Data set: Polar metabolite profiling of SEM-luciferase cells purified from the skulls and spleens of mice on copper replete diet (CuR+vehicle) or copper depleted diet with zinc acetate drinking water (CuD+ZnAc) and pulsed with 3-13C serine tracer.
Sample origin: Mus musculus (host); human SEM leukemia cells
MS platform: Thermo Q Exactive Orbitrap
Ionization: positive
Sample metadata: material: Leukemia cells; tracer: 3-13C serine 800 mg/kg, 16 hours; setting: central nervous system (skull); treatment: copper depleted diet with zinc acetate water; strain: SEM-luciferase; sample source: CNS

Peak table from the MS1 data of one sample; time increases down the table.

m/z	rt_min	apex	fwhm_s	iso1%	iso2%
618.541	11.67	1.4e5	14	-	-
380.099	11.67	1.4e5	8	-	-
752.484	11.67	1.3e5	13	-	-
289.239	11.67	1.3e5	64	-	-
530.000	11.67	1.3e5	9	-	-
227.063	11.67	1.1e5	16	-	-
317.036	11.69	7.3e5	19	14	-
404.987	11.69	6.6e5	15	-	-
710.760	11.69	3.9e5	23	33	-
97.026	11.69	3.7e5	15	-	-
708.481	11.69	3.3e5	17	-	-
522.898	11.69	3.1e5	14	-	-
968.919	11.69	2.4e5	10	-	-
325.029	11.69	2.3e5	16	-	-
990.899	11.69	1.8e5	8	-	-
259.014	11.69	1.8e5	13	-	-
474.962	11.69	1.5e5	8	-	-
578.891	11.69	1.4e5	9	-	-
561.935	11.69	1.4e5	9	-	-
565.948	11.69	1.4e5	13	-	-
350.055	11.69	1.3e5	20	-	-
723.897	11.69	1.3e5	16	-	-
87.091	11.69	1.2e5	25	-	-
335.047	11.69	1.2e5	15	-	-
507.913	11.69	1.1e5	12	-	-
426.966	11.69	1.1e5	9	-	-
647.942	11.69	1.1e5	14	-	-
156.080	11.69	1.1e5	13	-	-
384.058	11.70	5.9e5	17	15	-
97.028	11.70	4.5e5	23	-	-
927.973	11.70	4.1e5	10	-	-
712.186	11.70	3.9e5	42	-	-
712.472	11.70	2.9e5	14	-	-
949.957	11.70	2.1e5	9	-	-
585.016	11.70	1.5e5	14	-	-
508.911	11.70	1.3e5	8	-	-
443.974	11.70	1.2e5	9	-	-
328.991	11.70	1.2e5	24	-	-
152.056	11.72	9.7e5	15	10	-
712.118	11.74	2.8e5	5	-	-
830.392	11.74	2.1e5	21	-	-
269.021	11.74	2.0e5	19	-	-
143.081	11.74	1.1e5	9	-	-
328.096	11.74	9.9e4	140	-	-
465.984	11.76	1.3e6	16	15	-
132.076	11.76	1.0e6	5	-	-
829.226	11.76	1.9e5	23	-	-
887.028	11.76	1.4e5	6	-	-
389.013	11.76	1.3e5	20	-	-
123.040	11.76	1.2e5	16	-	-
326.994	11.76	1.1e5	12	-	-
297.045	11.78	2.6e5	13	-	-
289.971	11.78	1.8e5	12	-	-
164.066	11.78	1.5e5	16	-	-
256.024	11.78	1.5e5	10	-	-
315.055	11.78	1.1e5	7	-	-
698.939	11.78	1.1e5	8	-	-
174.075	11.78	9.7e4	13	-	-
144.174	11.78	9.7e4	9	-	-
330.993	11.80	2.5e5	14	-	-
216.016	11.80	2.2e5	13	-	-
210.059	11.80	2.1e5	14	-	-
406.076	11.80	1.8e5	15	-	-
830.812	11.80	1.7e5	25	-	-
396.177	11.80	1.1e5	16	-	-
993.082	11.82	2.1e5	56	-	-
203.061	11.82	1.0e5	21	-	-
712.760	11.84	1.2e5	8	-	-
309.997	11.86	1.2e6	13	-	-
243.020	11.86	1.0e6	21	-	-
292.972	11.86	8.3e5	14	-	-
176.994	11.86	5.9e5	13	-	-
236.993	11.86	4.6e5	14	-	-
314.952	11.86	2.7e5	13	-	-
154.044	11.86	1.2e5	22	-	-
98.984	11.86	1.1e5	29	-	-
290.231	11.86	1.1e5	29	-	-
225.013	11.88	5.2e5	19	-	-
153.040	11.88	3.5e5	13	-	-
357.026	11.88	3.4e5	20	-	-
437.067	11.88	2.4e5	73	-	-
230.985	11.88	2.2e5	15	-	-
766.514	11.88	1.9e5	5	-	-
712.116	11.88	1.8e5	6	-	-
213.014	11.88	1.5e5	15	-	-
160.060	11.88	1.2e5	36	-	-
341.990	11.88	1.1e5	16	-	-
207.003	11.88	1.0e5	14	-	-
383.003	11.90	9.5e5	19	16	-
827.724	11.90	4.8e5	42	-	-
712.330	11.90	4.4e5	19	-	-
362.968	11.90	4.0e5	22	-	-
398.974	11.90	2.8e5	15	-	-
184.065	11.90	2.2e5	45	-	-
309.153	11.90	1.7e5	34	-	-
378.047	11.92	1.1e6	17	17	-
339.329	11.92	5.4e5	188	-	-
712.044	11.92	4.3e5	12	-	-
387.012	11.92	4.3e5	13	-	-
830.558	11.92	3.8e5	22	84	-
